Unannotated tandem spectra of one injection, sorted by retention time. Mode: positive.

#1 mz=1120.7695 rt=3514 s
strong (>30%): 309.3578 466.4401 796.8136 856.3818 1103.3654
medium (5-30%): 245.2698 354.1277 364.2263 397.8563 451.4950 467.6582 481.5628 518.6146 534.5242 561.2736 603.8905 691.3225 875.5447 929.3245 945.7948 953.5012 990.2427 1009.1677 1023.6019 1104.3676
weak (<5%): 304.2178 954.7462

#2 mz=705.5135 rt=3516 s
strong (>30%): 365.4017 366.4066 367.4290 564.7468 565.7373
medium (5-30%): 184.1236 340.4112 341.4232 364.3909 393.4723 563.7849 647.6687 661.6819 687.7296 688.7552
weak (<5%): 392.4596 395.3873 566.9663 649.5988 650.7222 685.8538 686.7689 689.9331

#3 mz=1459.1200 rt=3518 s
strong (>30%): 728.7981 729.8318 730.8177
medium (5-30%): 392.4122 587.8312 588.8724 589.8594 731.9277 977.2361 978.1615 979.1489 980.2488
weak (<5%): 306.7774 342.3036 393.4416 570.7992 590.9092 712.8848 713.9324 727.6348 1318.5742

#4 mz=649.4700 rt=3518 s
strong (>30%): 592.6793 593.6074
medium (5-30%): 537.5624 594.2831 630.8774
weak (<5%): 536.5885 591.8186 631.8840

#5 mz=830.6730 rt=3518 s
strong (>30%): 184.0733
medium (5-30%): 185.0770 246.0891
weak (<5%): 124.9999 142.9259 334.0441 350.1998 356.3492 402.4338 449.4955 508.5955 520.7205 661.7880 741.5859 773.4045

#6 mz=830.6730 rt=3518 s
strong (>30%): 689.8336
medium (5-30%): 645.9385 772.7799 812.9849
weak (<5%): 447.8001 564.5908 631.9215 688.9277 690.7687

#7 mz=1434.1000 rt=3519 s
strong (>30%): 390.4447 391.4165 563.8013 564.7913 703.8153 704.8578 705.7325 706.7958 729.8239 730.8309 731.8530 954.1830 955.2924
medium (5-30%): 340.4118 341.2429 364.4143 448.7649 462.5140 562.8187 565.8270 589.0062 589.8710 590.8766 591.8958 702.8967 711.8228 712.5124 728.8824 732.8183 952.4991 953.1694 1132.0594 1291.4731 1293.3303 1415.4354 1416.3315

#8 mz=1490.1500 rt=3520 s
strong (>30%): 744.9384 746.9114 762.8929
medium (5-30%): 719.0352 745.7463 747.8956 758.8979 760.9048 770.9513 772.1199 772.9267 785.0293 787.2591 788.8192 887.7991 927.9517
weak (<5%): 480.5005 603.9042 702.8379 717.6570 720.2488 721.1844 728.7814 732.9812 736.3542 759.9662 789.6729 830.7966 955.2706 1125.3800 1286.1146

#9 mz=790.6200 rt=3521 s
strong (>30%): 184.1905 605.7620
medium (5-30%): 185.1420 186.1079

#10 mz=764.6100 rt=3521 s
strong (>30%): 184.1780
medium (5-30%): 185.1696 186.1684

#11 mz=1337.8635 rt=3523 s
strong (>30%): 770.9103 772.9808
medium (5-30%): 566.9750 567.8994 772.2178 971.8326 972.9976 1320.3668
weak (<5%): 610.8372 803.1793 1074.4139 1135.1887

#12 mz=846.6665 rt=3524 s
strong (>30%): 661.8161
medium (5-30%): 184.0960 659.8918 660.8323 788.9000 828.9327
weak (<5%): 705.8721 829.8978

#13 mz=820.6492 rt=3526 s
strong (>30%): 184.0734 255.2319 283.2634 311.2947
medium (5-30%): 104.1072 246.0883
weak (<5%): 124.9999 679.5598

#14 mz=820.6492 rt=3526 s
strong (>30%): 184.1103 255.3067 283.3472 311.3846 635.7822 679.7599 802.8931
medium (5-30%): 633.8645 634.9602 761.1818 761.9343 762.9191 777.9445 802.2477 803.9628
weak (<5%): 233.1667 246.1443 312.1971 636.7352 637.8867 649.1019 678.8850

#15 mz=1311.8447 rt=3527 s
strong (>30%): 746.7931
medium (5-30%): 566.8746 744.8054 745.9612 771.7688 772.8477 773.9170 1294.6759
weak (<5%): 648.4738 680.7178 734.4330 741.1232 747.6956 775.0269 789.0565 915.1270 1277.4318

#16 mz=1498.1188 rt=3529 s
strong (>30%): 629.7955 770.7661
medium (5-30%): 655.7972 728.8611 796.8583 1019.1534
weak (<5%): 587.9258

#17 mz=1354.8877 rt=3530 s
strong (>30%): 788.8751 789.9415
medium (5-30%): 566.8278 770.8329
weak (<5%): 771.7909 786.9009

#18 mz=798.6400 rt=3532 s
strong (>30%): 184.1060 657.7585
medium (5-30%): 655.7700 656.8817
weak (<5%): 184.9295

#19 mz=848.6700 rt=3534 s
strong (>30%): 184.1057 789.8440 790.8104 830.9203
medium (5-30%): 185.1145 246.2104 262.2566 605.8528 608.4750 635.8256 661.8696 663.1510 663.9838 665.8595 735.9808 788.8558 813.5649 832.1193
weak (<5%): 260.3044 287.2626 477.3086 498.5631 510.5733 582.6614 610.7908 622.8871 638.4519 643.8947 645.7143 680.3135 695.8035 707.8041 736.8982 750.8907 761.7137 804.9030

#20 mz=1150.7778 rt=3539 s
strong (>30%): 664.9801 1133.2012
medium (5-30%): 389.1025 517.2770 521.5955 564.2908 567.4714 628.9211 630.9590 735.8097 740.6293 867.2240 1043.9487 1140.8385
weak (<5%): 434.9065 743.6830

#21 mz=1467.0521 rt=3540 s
strong (>30%): 566.7697 619.3068 678.8351 720.7939 746.8042 788.9911 814.0325
medium (5-30%): 369.0670 542.4456 719.8589 721.8368 727.7683 734.0413 734.7252 738.9331 748.2899 815.7142 833.8376 886.8958 916.2905 940.5516 955.9255 1028.5956 1109.7311 1155.2922 1160.8707 1235.3972 1336.5039 1346.3842 1422.7480 1450.2520
weak (<5%): 772.6423 805.9602 1407.5482

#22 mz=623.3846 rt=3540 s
strong (>30%): 455.1984 511.2614
medium (5-30%): 399.1361 567.3237

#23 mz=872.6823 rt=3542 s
strong (>30%): 687.8224 814.8542
medium (5-30%): 184.0854 561.7565 564.5690 686.9459 751.7079 760.9192 812.8346 813.9362 855.0615 855.9442
weak (<5%): 312.2127 504.5066 590.6057 627.7742 671.7822 685.8361 688.7870 689.8514 731.9379 742.8079 758.8859 760.0006 774.8647 786.7930 795.9698 800.9919 854.3965

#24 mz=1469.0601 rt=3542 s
strong (>30%): 364.4388 702.7249 728.9403 740.8584 741.8177 768.0273 788.8661 814.8484 815.8373 885.2590 990.2507
medium (5-30%): 365.4230 377.4229 588.8160 600.0009 611.6039 620.8725 679.9692 722.3732 729.8938 730.6157 747.9467 748.9089 765.8854 766.5012 804.0043 812.9020 817.2870 952.5892 958.0511 959.3733 989.1908 1118.0862 1291.5979 1437.4878 1451.8436

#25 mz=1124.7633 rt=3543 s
strong (>30%): 538.6817
medium (5-30%): 447.4254 456.4495 466.4638 511.6999 514.4876 531.6439 563.4476 602.7753 639.0243 750.7273 783.0100 786.3918 809.7125 883.0350 893.9460 955.0204 1018.2258 1068.3123 1079.2787 1079.9957 1107.5558 1108.4056
weak (<5%): 769.9701 858.9543 963.1531

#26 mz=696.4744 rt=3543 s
strong (>30%): 623.7294 678.0443 678.8936 679.7321
medium (5-30%): 440.5345 551.7075 567.8094 584.7580 606.9657 638.9211 639.7502 640.8057 653.6809 660.8918 661.8000
weak (<5%): 327.9893 358.3189 423.5019 458.6841 522.6823 550.8503 552.7496 564.8288 585.9391 596.8775 607.8939 609.8906 612.0522 620.8792 633.8856 651.8156 652.8242 662.8965 665.0218 665.8059 687.1212

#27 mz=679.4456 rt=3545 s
strong (>30%): 566.3471 567.3508 623.4144
medium (5-30%): 184.0737 323.2577 511.2865 622.4106
weak (<5%): 139.0750 220.8226 277.2997 336.7356 568.9487

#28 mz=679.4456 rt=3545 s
strong (>30%): 622.6097 623.6200
medium (5-30%): 538.7393 566.7601 567.6270 621.8040 660.8635 661.8138
weak (<5%): 184.2192 624.5131 633.9325 634.8429 662.8446

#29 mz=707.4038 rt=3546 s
strong (>30%): 322.0964 351.4266 609.6735 690.0359 690.6638 691.5035
medium (5-30%): 184.1003 323.1313 441.3272 467.4743 587.7593 588.7609 610.7410 651.7371 652.6866 663.7498 689.2451
weak (<5%): 185.0996 371.1088 468.5071 565.8430 566.8083 648.9738 692.1976

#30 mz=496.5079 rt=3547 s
strong (>30%): 461.6745 479.6732
medium (5-30%): 167.1822 422.7126 440.5047 443.6934 478.7178
weak (<5%): 139.1223 398.6587 403.7420 462.4571 466.7656

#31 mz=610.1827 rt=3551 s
strong (>30%): 355.0701
medium (5-30%): 149.0450 167.0555 221.0844 239.0951 281.0514 285.0099 299.0619 400.9851 415.0367 418.9957
weak (<5%): 225.0430 344.9767 373.0809 489.0560

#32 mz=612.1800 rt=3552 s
strong (>30%): 149.0450 221.0844 239.0950 285.0097 286.0101 287.0068 299.0617 301.0591 355.0703 356.0705 357.0676
medium (5-30%): 150.0437 151.0417 167.0554 222.0847 223.0807 225.0437 240.0958 241.0914 281.0515 282.0520 283.0487 300.0626 344.9766 345.9770 346.9742 400.9845 401.9847 402.9828 417.0368 418.9951 419.9956 420.9929 499.3336 555.3956
weak (<5%): 266.9987

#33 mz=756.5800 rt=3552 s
strong (>30%): 184.0732 365.3050 366.3083 367.3113
medium (5-30%): 390.2765 391.2792 392.2829
weak (<5%): 95.0861 109.1010 152.1995 161.1795 201.0070 249.8924 292.2993 293.3048

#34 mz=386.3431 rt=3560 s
strong (>30%): 329.2570 330.2623 369.4288
medium (5-30%): 103.1312 256.2867 259.2642 328.3763 358.3917

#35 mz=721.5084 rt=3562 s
strong (>30%): 184.0736
medium (5-30%): 185.0772 551.3240
weak (<5%): 92.0550 186.0775 442.5085 462.6915 495.2581 581.5459 607.3847

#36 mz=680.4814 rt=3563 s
strong (>30%): 625.7129 663.8622 664.7175
medium (5-30%): 355.9612 561.8146 607.6647 624.0532 624.7808 644.9166 645.9293 662.8887
weak (<5%): 283.3026 347.3974 352.2035 427.8388 433.4335 441.5142 464.7284 511.6783 524.6887 537.6286 540.9145 564.8196 578.3033 621.9089 636.0312 665.6965

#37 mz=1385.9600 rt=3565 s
strong (>30%): 597.9634 816.9806 899.7065 900.6995 966.1194 1021.0806 1098.7249 1182.1575 1283.4570 1365.4685
medium (5-30%): 339.0656 630.3914 669.3083 678.6249 970.1189 983.0510 1000.1250

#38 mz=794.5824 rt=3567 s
strong (>30%): 653.8452 735.8412 751.7976
medium (5-30%): 184.1800 469.5038 517.9156 606.9686 609.7274 611.8326 618.3463 651.8854 663.7021 726.6119
weak (<5%): 284.8494 436.4674 538.6298 556.7071 607.7473 655.5205 664.4135 671.7823 696.8064 734.7626 761.4825

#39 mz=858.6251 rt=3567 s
strong (>30%): 196.2088
medium (5-30%): 195.0467 197.0477 246.1516 673.8065
weak (<5%): 718.1294

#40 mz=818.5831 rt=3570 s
strong (>30%): 633.8107 663.6001
medium (5-30%): 184.2090 631.7542 664.3116
weak (<5%): 185.1373 607.7312 677.8832 775.8812

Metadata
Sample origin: Homo sapiens
Mass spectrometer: LTQ Orbitrap Velos
Study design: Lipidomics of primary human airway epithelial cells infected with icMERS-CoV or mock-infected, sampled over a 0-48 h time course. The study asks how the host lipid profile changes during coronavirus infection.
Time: 24 h
Method: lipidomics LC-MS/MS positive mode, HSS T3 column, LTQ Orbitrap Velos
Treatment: mock infection
Material: primary human airway epithelial cells
Title: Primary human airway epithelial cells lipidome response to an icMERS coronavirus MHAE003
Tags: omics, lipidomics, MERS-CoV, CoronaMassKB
